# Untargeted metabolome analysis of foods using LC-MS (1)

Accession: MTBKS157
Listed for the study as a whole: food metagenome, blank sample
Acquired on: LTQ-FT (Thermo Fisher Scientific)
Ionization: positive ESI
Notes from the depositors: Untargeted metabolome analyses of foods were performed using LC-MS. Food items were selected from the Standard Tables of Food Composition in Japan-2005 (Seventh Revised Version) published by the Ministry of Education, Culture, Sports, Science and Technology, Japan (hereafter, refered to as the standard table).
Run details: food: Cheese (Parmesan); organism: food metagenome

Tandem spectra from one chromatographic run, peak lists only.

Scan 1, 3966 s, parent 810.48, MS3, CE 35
strong (>30%): 239.778 361.431 391.957 516.170 517.594 618.723 679.372 697.665 793.626
medium (5-30%): 261.349 514.179 533.121 748.051 792.410

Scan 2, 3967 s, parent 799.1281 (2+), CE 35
strong (>30%): 883.001 909.096 911.597
medium (5-30%): 746.755 768.808 771.214 779.754 781.631 783.643 784.776 810.660 852.346 854.371 860.241 865.744 867.839 869.960 876.382 878.745 880.786 881.554 890.967 893.330 906.226 910.942 923.695 978.889 1042.198

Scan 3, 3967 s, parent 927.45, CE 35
strong (>30%): 810.555 826.434 849.720 881.045 897.029 902.912 908.945 914.034 916.508
medium (5-30%): 667.478 741.492 763.618 770.236 798.586 801.551 818.534 819.291 830.823 859.614 869.537 875.124 882.147 890.866 892.476 895.704 898.508 899.240 906.629

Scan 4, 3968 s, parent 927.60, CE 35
strong (>30%): 738.909 770.351 777.820 805.063 805.917 810.726 811.667 818.843 848.020 849.351 853.204 859.559 874.445 880.191 883.257 884.784 890.754 892.388 899.339 902.314 905.937 906.727 909.056 909.793 911.252 913.706 914.489 915.306

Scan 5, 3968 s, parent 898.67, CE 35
strong (>30%): 810.542 811.469 830.676 859.638 864.686 869.415 874.535 876.497 881.321
medium (5-30%): 405.966 739.493 756.741 764.246 778.496 793.542 812.747 816.474 835.267 843.317 845.764 856.834 858.701 861.631 863.039 865.934 871.418 878.605 880.201

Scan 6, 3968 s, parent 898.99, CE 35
strong (>30%): 770.486 810.629 811.653 831.214 859.906 861.608 863.120 864.633 870.602 874.705 881.176 883.812 887.645
medium (5-30%): 406.016 702.557 710.151 805.414 809.825 814.621 835.487 852.033 857.837 865.545 868.030 869.445 877.492 884.839 886.646

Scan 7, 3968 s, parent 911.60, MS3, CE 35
strong (>30%): 790.262 798.588 817.488 835.474 864.543 881.095 882.689 888.219 893.146 895.372
medium (5-30%): 386.558 591.027 597.120 611.496 616.272 667.453 668.602 728.204 755.927 760.190 775.596 777.693 803.796 827.817 872.169 886.715
weak (<5%): 836.133 893.767

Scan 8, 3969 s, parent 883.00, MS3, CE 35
strong (>30%): 837.732 848.709 871.766
medium (5-30%): 525.432 792.648 795.833 810.201

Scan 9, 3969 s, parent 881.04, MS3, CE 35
strong (>30%): 478.429 591.459 592.594 694.127 737.768 768.688 852.292
medium (5-30%): 354.365 626.242 668.469 781.460

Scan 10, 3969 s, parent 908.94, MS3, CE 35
strong (>30%): 810.789 880.192 880.850
medium (5-30%): 372.444 621.151 670.458 779.572 795.739

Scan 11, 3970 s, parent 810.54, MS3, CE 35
strong (>30%): 500.324 516.512 679.715 697.754 750.567 794.596
medium (5-30%): 253.075 444.809 517.184 531.291

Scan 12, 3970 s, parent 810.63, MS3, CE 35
strong (>30%): 516.496 662.315 697.567 698.716
medium (5-30%): 353.349 455.738 474.394 635.295 651.675 680.572 747.181 765.485 788.142 792.661 793.295

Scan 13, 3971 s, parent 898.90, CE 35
strong (>30%): 801.511 810.634 811.663 821.077 835.019 836.307 846.082 859.205 862.053 862.921 864.631 871.725 874.801 876.579 880.838 882.806
medium (5-30%): 462.682 741.485 742.518 785.863 805.189 822.294 850.782 860.812 865.442 870.393 879.308 881.483

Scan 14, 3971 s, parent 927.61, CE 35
strong (>30%): 810.601 818.880 839.682 855.544 857.228 880.272 881.116 891.451 899.694 902.805 908.755 913.725
medium (5-30%): 734.885 755.465 760.262 786.761 805.559 806.730 807.754 811.555 814.545 835.202 878.590 879.336 882.528 883.253 890.794 915.174

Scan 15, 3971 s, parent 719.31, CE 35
strong (>30%): 707.389 709.302
medium (5-30%): 526.517 673.657 695.007 705.037 705.764 708.373
weak (<5%): 643.689 696.280 701.579

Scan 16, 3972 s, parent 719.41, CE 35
strong (>30%): 707.457 709.191
medium (5-30%): 405.949 651.547 674.651 683.967 685.868 692.795 696.386 702.660 703.891 705.325 706.430

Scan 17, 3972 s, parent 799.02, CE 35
strong (>30%): 701.530 739.476 760.454 771.562 772.534 781.469 785.628 786.357
medium (5-30%): 405.821 462.408 587.621 596.773 658.972 667.720 683.241 710.250 712.915 713.569 714.675 755.390 765.239 766.136 769.107 770.064 778.404 783.667 787.076 790.415

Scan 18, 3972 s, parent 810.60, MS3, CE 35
strong (>30%): 258.169 360.219 534.875 537.068 793.460
medium (5-30%): 402.430 516.349 619.621 635.457 681.742 751.657

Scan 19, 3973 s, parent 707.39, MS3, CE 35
strong (>30%): 619.580 634.694 639.807 667.598 679.760 683.822 688.530 694.592 696.393
medium (5-30%): 212.962 341.695 443.016 499.386 595.741 602.669 628.969 647.824 655.996 684.671 690.015 690.630 691.487 695.248 697.335
weak (<5%): 642.498

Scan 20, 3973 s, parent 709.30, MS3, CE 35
strong (>30%): 570.445 602.058 624.947 655.041 682.242 696.194
medium (5-30%): 552.505 648.260

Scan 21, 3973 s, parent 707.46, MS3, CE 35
strong (>30%): 682.271 694.689 696.158
medium (5-30%): 240.152 522.059 550.571 585.208 588.229 594.579 599.195 634.076 635.895 642.421 658.618 667.383 668.530 676.347 685.297 691.687 692.445
weak (<5%): 221.760 398.370 504.332 557.445 565.383 659.395 670.888 671.614

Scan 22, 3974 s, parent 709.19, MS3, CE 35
strong (>30%): 550.861 663.289 668.776 670.273 680.505 692.915 694.686 695.926 696.536
medium (5-30%): 229.936 419.239 442.476 501.300 560.744 630.228 667.444 672.694 698.070

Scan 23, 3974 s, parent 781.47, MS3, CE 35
strong (>30%): 652.744 736.413 748.997 772.089 773.491
medium (5-30%): 486.390 572.630 665.446 763.384 768.932

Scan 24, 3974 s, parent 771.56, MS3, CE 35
strong (>30%): 695.400 720.457 755.460
medium (5-30%): 201.414 384.371

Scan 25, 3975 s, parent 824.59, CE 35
strong (>30%): 810.661 811.564 812.257
medium (5-30%): 406.030 550.476 587.644 713.575 734.857 739.008 751.918 755.797 778.742 781.519 788.417 791.627 794.665 795.527 797.523 799.431 800.107 802.914 803.618 804.663 805.719 806.781 808.967 813.635 815.383

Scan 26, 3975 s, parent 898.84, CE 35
strong (>30%): 810.596 811.631 864.549 879.259 880.662 882.975 885.157
medium (5-30%): 739.414 746.012 768.105 803.290 803.893 805.599 807.550 812.713 830.795 835.309 836.392 837.217 855.686 858.616 859.975 868.861 869.815 872.467 876.238 881.705 887.234

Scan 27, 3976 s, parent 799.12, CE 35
strong (>30%): 745.271 762.558 776.315 781.569 784.139 785.029 786.689 788.353
medium (5-30%): 405.737 462.458 550.257 616.292 652.742 667.716 701.895 734.429 738.818 756.066 758.444 760.055 767.983 770.386 771.284 779.086 780.348 785.708 789.309 790.248

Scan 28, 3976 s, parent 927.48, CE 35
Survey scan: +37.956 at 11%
strong (>30%): 770.382 785.641 810.059 810.756 811.712 819.224 845.277 864.131 869.545 888.614 889.983 892.856 894.486 896.887 899.156 908.482 909.226 913.848 914.885 916.638
medium (5-30%): 683.253 735.165 791.644 835.132 872.436 878.847 895.536 897.606

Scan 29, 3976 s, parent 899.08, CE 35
strong (>30%): 794.430 803.206 809.611 810.740 811.631 848.770 864.798 875.997 881.376 882.768
medium (5-30%): 406.026 540.271 760.217 761.538 769.606 805.518 830.592 833.004 834.885 837.126 841.853 859.107 862.094 864.001 872.031 875.109 882.128 887.591

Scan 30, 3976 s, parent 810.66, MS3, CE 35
strong (>30%): 417.409 459.404 499.378 516.443 662.566 697.486 698.636 770.062 776.256 793.134 793.817
medium (5-30%): 233.547 360.450 419.379 451.558 517.072 520.143 618.752 620.404 623.764 663.905 665.376 667.872 794.786

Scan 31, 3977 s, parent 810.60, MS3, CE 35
strong (>30%): 499.426 651.871 653.619 696.696 697.431
medium (5-30%): 387.162 444.085 500.463 664.204 698.531 793.859

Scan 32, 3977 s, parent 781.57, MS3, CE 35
strong (>30%): 717.210 761.292
medium (5-30%): 411.644 561.874 625.456 762.583

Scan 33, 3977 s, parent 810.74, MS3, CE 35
strong (>30%): 516.525 679.714 697.505 698.675 783.986 793.520 794.533
medium (5-30%): 229.185 261.124 360.507 364.734 499.392 500.303 515.732 613.347 634.231 635.823 645.326 651.071 651.857 662.485 663.242 679.078 765.662 766.659 792.860
weak (<5%): 531.286 536.526

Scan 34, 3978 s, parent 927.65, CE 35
strong (>30%): 810.556 811.691 818.769 839.884 880.338 908.599 909.547 911.415 912.799 913.904
medium (5-30%): 757.550 805.382 809.454 847.985 848.844 860.091 869.096 871.453 881.421 882.091 883.450 887.571 890.336 893.477 898.692 903.086 903.927 914.685

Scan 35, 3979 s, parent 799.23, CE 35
strong (>30%): 406.124 701.437 713.597 736.477 739.116 739.930 742.735 746.318 750.797 759.652 765.712 766.928 770.191 771.424 773.685 775.809 778.243 778.963 780.819 781.810 782.768 783.812 784.701 785.607 787.441
medium (5-30%): 682.509 724.169 773.041

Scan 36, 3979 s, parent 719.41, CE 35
strong (>30%): 707.405 709.318
medium (5-30%): 405.808 550.447 554.846 595.238 667.562 668.555 673.777 683.085 689.739 691.782 692.913 693.874 696.281 705.428 706.426
weak (<5%): 522.155 598.825 653.001 665.395 676.538 679.338 684.317 700.409 701.095 702.153 708.232

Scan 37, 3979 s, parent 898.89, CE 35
strong (>30%): 810.621 834.952 837.503 861.643 864.699 869.283 874.609
medium (5-30%): 406.087 633.603 701.756 727.862 785.267 803.307 811.619 814.492 831.563 835.569 843.706 848.621 857.417 858.871 859.586 862.389 866.847 870.108 872.621 878.043 883.367

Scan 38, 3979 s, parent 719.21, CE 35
strong (>30%): 707.355 709.373
medium (5-30%): 405.793 406.414 550.306 685.621 692.519 695.535 701.345 702.538 704.058 704.779 705.516 706.301 708.512
weak (<5%): 565.695 598.616 642.428 658.719 665.621 673.631 676.851 678.970 680.559 682.074 694.167 698.503 710.083

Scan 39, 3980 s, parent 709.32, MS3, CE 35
strong (>30%): 550.567 565.572 604.565 605.738 635.074 671.370 694.997 700.675
medium (5-30%): 274.820 362.409 667.656 674.709 701.466

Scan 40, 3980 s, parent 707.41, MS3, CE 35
strong (>30%): 556.632 665.013 670.700 678.137 693.290
medium (5-30%): 462.720 484.059 522.414 544.716 549.541 555.689 616.151 662.442 667.862
weak (<5%): 647.456 650.385

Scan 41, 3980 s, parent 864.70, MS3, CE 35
strong (>30%): 617.369 788.967
medium (5-30%): 686.775 831.950

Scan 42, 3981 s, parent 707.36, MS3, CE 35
strong (>30%): 473.284 518.516 590.655 650.992 691.355 696.154 696.969
medium (5-30%): 242.124 436.367 447.227 451.195 542.335 544.191 551.646 572.763 588.304 591.828 592.982 604.993 610.620 616.291 653.325 663.474 667.950 671.483 672.663 678.271 692.213

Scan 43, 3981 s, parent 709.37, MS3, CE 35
strong (>30%): 441.233 521.765 662.555 678.084 693.983 696.090 700.465
medium (5-30%): 333.416 555.473 570.324 573.052 588.324 592.403 593.422 594.919 602.730 621.465 625.622 638.532 647.047 667.228 681.026 683.711 701.873

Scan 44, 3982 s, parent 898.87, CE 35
strong (>30%): 810.560 811.653 830.937 861.970 864.888 869.087 874.763 881.354 883.150
medium (5-30%): 760.690 765.239 779.751 803.749 805.218 816.135 819.336 834.924 835.857 837.009 841.362 857.679 858.748 861.309 863.023 866.560 876.833 887.458 888.152

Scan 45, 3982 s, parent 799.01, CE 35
strong (>30%): 713.538 745.422 765.102 766.754 770.713 771.438 777.304 779.404 781.643 783.534 784.645 785.439 788.059
medium (5-30%): 587.767 639.635 668.881 701.609 709.840 730.106 739.917 742.848 747.815 755.359 759.647 763.730 769.862 786.503 789.456

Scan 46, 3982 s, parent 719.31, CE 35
strong (>30%): 707.399 709.262
medium (5-30%): 405.861 550.593 668.158 673.462 676.335 689.402 692.377 694.027 694.858 696.122 700.717 705.240 705.956 710.121
weak (<5%): 522.337 526.414 551.530 576.736 603.030 611.561 655.056 662.082 679.434 682.247 701.690 711.223

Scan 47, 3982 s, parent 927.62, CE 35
strong (>30%): 777.940 810.529 860.262 869.492 880.109 880.965 890.814 892.391 894.351 902.762 906.574 908.666 909.510 913.886 916.166
medium (5-30%): 778.788 789.999 790.631 811.536 818.727 819.488 839.445 852.191 865.131 882.588 889.959 897.309 903.519

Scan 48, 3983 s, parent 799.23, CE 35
strong (>30%): 405.997 550.580 709.918 713.565 741.707 745.651 759.948 762.752 764.040 766.799 771.214 778.258 779.529 781.601 782.642 783.654 785.735 788.018
medium (5-30%): 588.301 644.236 705.683 722.953 731.347 733.113 739.218 774.147 780.872 786.880

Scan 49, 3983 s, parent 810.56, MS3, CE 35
strong (>30%): 488.479 500.470 516.348 662.245 713.427 774.332 788.775 792.448 793.557
medium (5-30%): 344.947 400.465 402.022 438.082 456.685 474.324 537.070 550.394 616.561 680.634 685.546 696.484 760.716 776.690 777.357 790.647

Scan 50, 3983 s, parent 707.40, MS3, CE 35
strong (>30%): 654.932 681.576 682.597 691.536 692.504 695.934 696.726
medium (5-30%): 339.220 365.258 432.565 485.879 522.694 551.820 579.549 593.717 596.782 600.834 609.809 659.005 667.521 668.635 672.397 676.607 684.504 687.626 690.443 697.762
weak (<5%): 581.829

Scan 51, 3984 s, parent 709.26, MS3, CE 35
strong (>30%): 677.889 683.583 691.870 696.302 698.943
medium (5-30%): 226.211 443.318 526.787 550.108 573.103 634.326 642.494 653.233 667.557 668.782 689.218
weak (<5%): 261.416 442.541 495.204 684.227 694.809 695.519
